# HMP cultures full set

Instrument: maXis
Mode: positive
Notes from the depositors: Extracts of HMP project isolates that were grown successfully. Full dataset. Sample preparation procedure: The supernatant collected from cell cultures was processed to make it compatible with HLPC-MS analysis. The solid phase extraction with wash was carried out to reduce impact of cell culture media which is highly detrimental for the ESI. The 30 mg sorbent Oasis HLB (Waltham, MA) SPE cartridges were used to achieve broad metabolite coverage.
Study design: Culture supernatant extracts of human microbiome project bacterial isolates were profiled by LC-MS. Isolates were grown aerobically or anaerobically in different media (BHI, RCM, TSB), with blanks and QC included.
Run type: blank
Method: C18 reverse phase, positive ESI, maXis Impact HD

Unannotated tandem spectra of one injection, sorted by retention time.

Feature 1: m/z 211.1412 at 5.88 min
m/z                       relative abundance [%]
211.143                   100.00
86.091                    10.19
86.051                    3.95
90.927                    3.82
183.132                   3.82
127.012                   3.31
183.152                   3.19
154.070                   2.93
95.026                    2.55
138.125                   2.42
164.097                   2.42
189.962                   1.40

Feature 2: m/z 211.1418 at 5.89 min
m/z                       relative abundance [%]
211.140                   100.00
86.088                    16.66
189.078                   12.10
143.996                   11.02
82.056                    9.14
114.087                   9.14
183.136                   8.60
140.047                   7.79
154.075                   7.53
139.037                   7.26
95.064                    6.45
83.015                    5.91
138.122                   5.91
184.152                   5.11
84.954                    4.84
155.072                   4.30
165.132                   4.30

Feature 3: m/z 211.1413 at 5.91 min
m/z                       relative abundance [%]
211.141                   100.00
154.072                   18.75
86.090                    14.73
138.120                   10.05
138.111                   7.14
149.007                   7.14
118.040                   5.13
184.996                   5.13
86.076                    4.91
183.158                   4.91
135.964                   4.24
86.052                    3.35
168.134                   3.35

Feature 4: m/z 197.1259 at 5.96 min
m/z                       relative abundance [%]
197.123                   100.00
124.109                   16.99
191.111                   10.31
181.105                   8.91
154.059                   8.07
175.973                   7.80
150.006                   7.52
100.065                   6.96
141.048                   6.96
115.953                   6.68
169.132                   6.13
170.076                   5.85
135.114                   5.29
102.938                   4.46

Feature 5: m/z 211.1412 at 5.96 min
m/z                       relative abundance [%]
211.143                   100.00
84.072                    11.18
167.154                   10.30
165.134                   9.41
183.145                   9.12
189.087                   8.53
86.087                    7.94
155.153                   7.65
145.982                   6.76
138.124                   6.47
114.080                   6.18
98.054                    5.88
172.013                   5.59
168.142                   3.53

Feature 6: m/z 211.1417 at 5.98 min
m/z                       relative abundance [%]
211.144                   100.00
86.088                    18.09
98.054                    10.55
151.037                   10.30
193.005                   8.04
124.062                   7.79
138.117                   7.54
194.160                   7.54
195.073                   7.29
127.082                   6.03
155.150                   6.03
183.146                   5.28
154.071                   5.03
99.071                    4.77
81.063                    4.52
166.106                   4.02
167.791                   3.27

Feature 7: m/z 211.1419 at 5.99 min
m/z                       relative abundance [%]
211.143                   100.00
183.147                   36.38
86.089                    14.66
138.126                   9.16
156.158                   8.64
98.035                    7.86
127.081                   7.59
194.113                   7.59
179.093                   6.54
183.952                   4.71
183.121                   3.67

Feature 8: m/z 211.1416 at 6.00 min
m/z                       relative abundance [%]
211.142                   100.00
86.089                    12.27
138.123                   10.26
155.070                   9.45
86.074                    6.44
183.139                   6.24
168.987                   5.83
191.040                   5.03
98.053                    4.43
184.862                   4.23
171.110                   3.02
155.149                   2.41

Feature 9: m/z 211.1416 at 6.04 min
m/z                       relative abundance [%]
211.141                   100.00
86.087                    14.69
98.053                    7.86
175.096                   4.77
138.122                   4.25
197.138                   3.61
86.053                    3.09
183.145                   2.84
84.036                    2.58
141.080                   2.58
155.073                   2.58
192.101                   2.58

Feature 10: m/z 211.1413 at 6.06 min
m/z                       relative abundance [%]
211.141                   100.00
86.085                    23.65
82.060                    7.89
107.006                   6.76
138.116                   5.63
98.053                    5.18
111.047                   5.18
153.064                   4.96
137.069                   4.73
144.931                   3.60

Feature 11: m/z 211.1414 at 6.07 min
m/z                       relative abundance [%]
211.144                   100.00
98.052                    18.23
86.088                    10.25
183.144                   9.34
114.086                   8.65
154.069                   7.29
152.931                   6.84
182.110                   5.92
186.986                   5.24
155.126                   4.56
115.980                   4.10
190.006                   3.64
169.085                   2.51

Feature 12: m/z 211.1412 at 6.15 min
m/z                       relative abundance [%]
211.138                   100.00
86.094                    18.12
153.069                   10.94
185.094                   9.81
125.980                   9.44
98.054                    8.68
135.091                   8.30
110.052                   6.41
209.124                   6.41
155.151                   4.15

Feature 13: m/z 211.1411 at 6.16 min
m/z                       relative abundance [%]
211.141                   100.00
86.089                    19.58
183.144                   17.21
154.070                   14.25
105.038                   10.39
194.114                   6.23
138.126                   5.64
114.082                   4.45

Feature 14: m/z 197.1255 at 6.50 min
m/z                       relative abundance [%]
197.123                   100.00
113.065                   14.06
124.108                   11.50
154.069                   10.54
172.949                   9.27
169.135                   8.62
154.925                   7.99
148.963                   6.39
172.972                   5.75
126.077                   5.43
193.988                   4.79
156.937                   3.52

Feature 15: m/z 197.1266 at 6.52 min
m/z                       relative abundance [%]
197.126                   100.00
98.052                    16.66
124.106                   14.65
154.074                   8.84
115.963                   8.08
173.076                   6.57
141.133                   6.06
153.060                   5.55
142.987                   5.30
180.101                   5.30
151.146                   5.05

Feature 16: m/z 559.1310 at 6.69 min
m/z                       relative abundance [%]
559.132                   100.00
357.065                   5.75
225.057                   4.00
530.011                   3.50
285.011                   2.92
285.053                   2.92
296.783                   2.50
301.069                   2.50
313.140                   2.42
517.835                   2.42
226.042                   2.33
192.871                   2.25
223.065                   2.25
355.070                   2.25
82.936                    2.08
224.051                   2.08
227.024                   2.08
268.991                   2.08
228.000                   2.00
343.772                   1.92
299.056                   1.83
137.091                   1.75

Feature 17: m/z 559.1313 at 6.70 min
m/z                       relative abundance [%]
559.132                   100.00
225.043                   8.06
225.055                   6.80
227.044                   5.96
223.069                   4.97
356.072                   4.56
371.101                   4.42
301.208                   3.78
357.071                   3.36
373.104                   3.22
374.104                   3.01
355.074                   2.94
222.942                   2.59
297.071                   2.59
299.062                   2.52
301.076                   2.31
410.795                   2.31
483.460                   2.31
163.028                   2.24
356.023                   2.03
291.991                   1.89
261.024                   1.82

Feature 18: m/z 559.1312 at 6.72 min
m/z                       relative abundance [%]
559.132                   100.00
287.268                   10.31
225.049                   8.41
301.055                   8.41
228.040                   7.19
277.929                   5.70
275.153                   4.89
515.252                   4.75
516.185                   4.34
301.213                   4.07
508.070                   3.93
300.182                   3.80
458.983                   3.39
191.001                   3.12
356.056                   3.12
433.969                   3.12
300.844                   2.85
169.128                   2.71
352.760                   2.71
356.083                   2.71
484.839                   2.71
312.771                   2.58

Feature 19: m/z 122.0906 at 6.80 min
m/z                       relative abundance [%]
105.063                   100.00
122.091                   71.88
106.060                   16.72
107.012                   13.53

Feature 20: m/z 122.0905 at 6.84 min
m/z                       relative abundance [%]
105.063                   100.00
122.091                   25.07
106.067                   16.72
108.007                   13.38
83.053                    10.70
79.050                    6.35

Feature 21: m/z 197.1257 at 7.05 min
m/z                       relative abundance [%]
197.124                   100.00
169.127                   21.00
78.948                    18.99
154.067                   18.01
153.066                   16.00
158.955                   16.00
124.108                   15.50
191.002                   15.00
125.081                   14.00
115.961                   13.00
98.050                    9.50
174.999                   9.00
125.130                   8.50

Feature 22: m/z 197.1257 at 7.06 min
m/z                       relative abundance [%]
197.127                   100.00
172.980                   16.20
154.067                   15.38
119.947                   12.15
169.128                   12.15
150.061                   10.53
100.072                   10.12
173.044                   10.12
97.069                    8.50
174.992                   8.50
116.944                   7.69
84.033                    6.88
141.128                   6.48

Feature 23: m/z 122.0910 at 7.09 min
m/z                       relative abundance [%]
105.063                   100.00
106.066                   20.70
110.013                   10.19
122.091                   7.96
117.954                   7.01
120.075                   6.69
95.042                    6.37

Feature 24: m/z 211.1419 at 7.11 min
m/z                       relative abundance [%]
211.143                   100.00
86.090                    20.51
102.942                   6.76
206.938                   5.08
168.070                   4.65
183.145                   4.02

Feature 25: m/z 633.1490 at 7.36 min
m/z                       relative abundance [%]
633.149                   100.00
357.068                   3.60
373.099                   3.50
356.075                   3.46
299.057                   2.87
355.062                   2.77
268.997                   1.90
225.041                   1.83
284.021                   1.56
431.104                   1.32
447.119                   1.32
616.666                   1.32
372.104                   1.28
226.065                   1.25
227.021                   1.21
247.955                   1.21
424.943                   1.18
437.978                   1.11
226.030                   1.07
228.041                   1.04
374.091                   1.00
553.706                   1.00

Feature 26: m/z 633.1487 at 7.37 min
m/z                       relative abundance [%]
633.148                   100.00
227.038                   3.99
287.003                   2.71
225.040                   2.56
374.105                   2.33
226.036                   1.98
355.071                   1.90
357.080                   1.90
299.078                   1.67
281.050                   1.47
212.007                   1.36
372.111                   1.36
300.080                   1.28
373.113                   1.24
209.028                   1.20
286.009                   1.20
500.033                   1.20
269.966                   1.16
431.118                   1.16
447.113                   1.16
91.050                    1.12
225.063                   1.08

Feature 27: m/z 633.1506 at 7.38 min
m/z                       relative abundance [%]
633.149                   100.00
373.098                   7.01
225.041                   4.99
238.122                   4.28
284.824                   3.92
171.087                   3.69
467.847                   3.57
142.932                   3.45
285.992                   3.33
375.090                   3.09
385.954                   3.09
265.096                   2.97
169.059                   2.85
170.988                   2.85
291.065                   2.73
374.085                   2.73
378.031                   2.73
227.022                   2.62
301.063                   2.62
413.261                   2.50
557.657                   2.50
252.882                   2.26

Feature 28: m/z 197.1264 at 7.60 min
m/z                       relative abundance [%]
197.125                   100.00
113.101                   15.19
164.980                   11.08
155.075                   10.13
185.024                   8.86
142.073                   7.59
169.126                   6.96
100.070                   6.65
153.064                   6.33
98.055                    5.06

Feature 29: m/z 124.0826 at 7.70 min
m/z                       relative abundance [%]
124.080                   100.00
79.027                    5.72
116.976                   5.18

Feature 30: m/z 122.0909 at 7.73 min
m/z                       relative abundance [%]
105.063                   100.00
122.091                   25.00
98.999                    9.52
106.069                   4.76

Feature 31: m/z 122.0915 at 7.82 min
m/z                       relative abundance [%]
105.064                   100.00
98.002                    10.00
122.093                   9.33

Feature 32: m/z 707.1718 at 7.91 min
m/z                       relative abundance [%]
707.174                   100.00
447.124                   8.88
225.043                   8.44
371.106                   4.78
446.135                   4.33
373.100                   3.88
357.073                   3.81
372.115                   3.66
223.065                   3.43
226.051                   3.43
301.064                   3.28
431.087                   3.06
359.030                   2.98
375.101                   2.76
299.065                   2.69
287.002                   2.61
228.038                   2.46
324.994                   2.39
282.057                   2.31
286.032                   2.16
355.078                   2.16
240.089                   2.09

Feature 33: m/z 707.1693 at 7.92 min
m/z                       relative abundance [%]
707.171                   100.00
372.102                   4.37
297.084                   4.07
373.101                   3.43
431.082                   3.24
361.032                   3.09
356.070                   2.86
357.072                   2.52
225.067                   2.22
299.064                   2.22
91.048                    2.15
355.058                   2.15
167.049                   2.00
283.030                   2.00
226.042                   1.96
446.132                   1.85
225.041                   1.77
298.081                   1.73
224.069                   1.62
287.004                   1.54
374.089                   1.54
300.949                   1.39

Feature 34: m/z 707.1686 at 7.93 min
m/z                       relative abundance [%]
707.167                   100.00
357.068                   7.38
373.096                   6.53
225.043                   4.52
301.069                   3.80
223.062                   3.71
355.079                   3.04
227.041                   2.64
226.041                   2.59
371.103                   2.59
359.027                   2.50
371.086                   2.42
429.068                   2.42
358.062                   2.37
300.058                   2.28
431.088                   2.19
445.120                   2.19
372.102                   2.06
374.076                   2.06
288.012                   2.01
361.026                   1.83
284.810                   1.70

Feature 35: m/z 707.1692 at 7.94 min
m/z                       relative abundance [%]
707.169                   100.00
705.478                   7.24
301.061                   5.92
372.099                   5.92
285.006                   5.43
431.085                   5.26
504.699                   5.26
703.572                   5.26
182.875                   4.77
80.940                    4.61
300.070                   4.61
190.898                   4.28
356.062                   4.11
127.069                   3.95
184.885                   3.95
333.898                   3.95
634.598                   3.95
226.050                   3.78
355.074                   3.78
358.856                   3.78
361.015                   3.78
373.076                   3.62

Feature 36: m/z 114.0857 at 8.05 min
m/z                       relative abundance [%]
114.086                   100.00
74.929                    13.26
96.075                    12.88
112.008                   12.12
102.005                   10.99
99.999                    10.23
109.936                   7.95
99.042                    6.44

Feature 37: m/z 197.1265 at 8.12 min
m/z                       relative abundance [%]
197.126                   100.00
111.956                   12.11
98.050                    10.56
84.037                    7.14
80.938                    6.83
126.960                   6.83
181.063                   6.52
175.953                   6.21
84.930                    5.90
179.035                   5.59

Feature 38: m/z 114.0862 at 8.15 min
m/z                       relative abundance [%]
114.084                   100.00
98.997                    46.53
111.008                   14.75
92.936                    13.37

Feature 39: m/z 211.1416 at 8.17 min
m/z                       relative abundance [%]
211.140                   100.00
138.119                   17.27
86.094                    10.73
195.138                   8.37
114.085                   7.59
152.042                   6.81
164.059                   6.28
183.150                   4.45

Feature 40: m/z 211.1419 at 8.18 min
m/z                       relative abundance [%]
211.143                   100.00
183.146                   19.78
86.090                    10.17
153.053                   5.91
154.069                   4.81
188.026                   4.81
134.099                   4.62
135.105                   4.62
98.057                    4.44
168.133                   4.25
125.043                   4.07
195.066                   2.22

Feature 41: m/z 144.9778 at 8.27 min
m/z                       relative abundance [%]
121.961                   100.00
144.978                   15.43
123.963                   12.60
98.090                    9.25
117.952                   5.91
122.963                   5.40
135.106                   2.83

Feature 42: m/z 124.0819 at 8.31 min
m/z                       relative abundance [%]
124.082                   100.00
106.071                   8.66
74.929                    8.42

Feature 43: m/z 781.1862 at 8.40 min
m/z                       relative abundance [%]
781.188                   100.00
225.042                   7.84
371.102                   6.79
299.061                   6.48
355.074                   6.12
223.067                   5.42
300.056                   4.67
356.072                   4.36
372.106                   4.32
297.080                   4.01
448.109                   3.92
286.012                   3.79
285.009                   3.61
373.105                   3.61
503.103                   3.39
359.042                   3.26
430.091                   3.17
301.063                   2.91
374.106                   2.69
268.985                   2.64
283.028                   2.64
429.101                   2.64

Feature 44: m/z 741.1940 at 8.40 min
m/z                       relative abundance [%]
299.061                   100.00
149.040                   43.16
225.042                   31.47
359.030                   27.17
283.027                   22.07
239.101                   21.74
300.060                   20.59
167.050                   19.78
504.113                   19.78
429.093                   18.95
360.030                   18.79
240.097                   16.31
281.048                   14.17
301.058                   13.51
147.064                   12.35
344.974                   11.04
355.063                   11.04
503.107                   10.87
168.056                   10.21
415.041                   10.21
343.003                   9.89
302.054                   9.72

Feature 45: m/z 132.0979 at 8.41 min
m/z                       relative abundance [%]
86.090                    100.00
115.957                   86.38
109.015                   79.54
116.966                   65.92
126.953                   52.29

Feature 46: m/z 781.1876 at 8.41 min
m/z                       relative abundance [%]
781.185                   100.00
299.064                   10.50
372.101                   9.36
225.042                   8.89
373.094                   7.91
371.106                   6.88
447.114                   6.55
355.068                   5.61
356.069                   5.53
227.039                   5.06
300.055                   4.89
223.065                   4.80
430.096                   4.59
446.119                   4.21
226.045                   3.66
445.125                   3.53
357.060                   3.49
285.006                   3.36
283.027                   3.23
297.080                   3.06
298.081                   2.59
167.058                   2.51

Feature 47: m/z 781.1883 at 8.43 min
m/z                       relative abundance [%]
781.183                   100.00
371.102                   15.78
372.108                   12.96
373.099                   12.82
299.058                   11.72
429.094                   10.31
355.067                   9.53
224.069                   7.34
223.059                   7.03
446.122                   6.87
447.124                   6.87
401.687                   5.78
225.038                   5.47
372.190                   5.47
301.064                   5.16
111.115                   5.00
297.083                   5.00
147.053                   4.53
300.064                   4.53
399.743                   4.53
342.771                   4.22
775.157                   4.06

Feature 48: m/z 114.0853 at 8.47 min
m/z                       relative abundance [%]
114.085                   100.00
108.007                   20.14
99.001                    19.67
99.997                    8.53
96.074                    8.29
97.054                    7.82
74.929                    6.87
92.940                    5.45

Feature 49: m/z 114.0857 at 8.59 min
m/z                       relative abundance [%]
114.086                   100.00
100.001                   16.44
99.002                    10.78
79.045                    8.22
108.005                   6.34
110.951                   4.62
96.073                    4.11
74.932                    3.77
109.007                   2.91

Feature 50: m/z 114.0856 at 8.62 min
m/z                       relative abundance [%]
114.086                   100.00
108.005                   10.53
74.929                    4.21
92.941                    4.21
110.946                   4.05
102.947                   3.89
99.998                    3.08
109.003                   2.43
97.057                    1.78

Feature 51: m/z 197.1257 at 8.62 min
m/z                       relative abundance [%]
197.124                   100.00
100.067                   9.67
109.064                   6.95
121.068                   6.65
169.130                   6.65
122.092                   6.34
95.078                    6.04

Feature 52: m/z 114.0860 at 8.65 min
m/z                       relative abundance [%]
114.087                   100.00
102.005                   10.88
108.004                   9.17
98.998                    6.61
111.013                   5.33
99.111                    2.98

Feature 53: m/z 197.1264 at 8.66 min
m/z                       relative abundance [%]
197.128                   100.00
169.133                   21.53
122.108                   14.60
154.080                   14.23
94.073                    9.12
137.128                   7.30

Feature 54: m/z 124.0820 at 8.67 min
m/z                       relative abundance [%]
124.082                   100.00
95.082                    4.51
75.939                    3.28

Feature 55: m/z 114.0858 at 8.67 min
m/z                       relative abundance [%]
114.086                   100.00
108.954                   10.13
109.002                   9.35
101.004                   9.09
111.009                   8.83
86.085                    7.28
98.997                    5.19

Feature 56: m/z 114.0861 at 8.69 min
m/z                       relative abundance [%]
114.085                   100.00
100.002                   10.18
99.004                    10.02
108.006                   5.65
92.942                    3.88

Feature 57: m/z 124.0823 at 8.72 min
m/z                       relative abundance [%]
124.082                   100.00
83.056                    6.84
82.054                    6.20
106.072                   4.06

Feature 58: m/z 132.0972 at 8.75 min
m/z                       relative abundance [%]
132.100                   100.00
86.089                    94.63
111.016                   81.74
88.998                    52.69
106.010                   41.94
103.902                   39.79
121.960                   39.79
87.999                    35.47
119.950                   33.33
121.020                   30.10
110.008                   24.73
122.965                   21.51

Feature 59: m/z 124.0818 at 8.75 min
m/z                       relative abundance [%]
124.081                   100.00
109.022                   5.80
107.056                   3.07

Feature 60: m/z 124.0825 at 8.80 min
m/z                       relative abundance [%]
124.081                   100.00
83.054                    6.34
80.049                    5.76
107.053                   4.03
106.066                   3.65
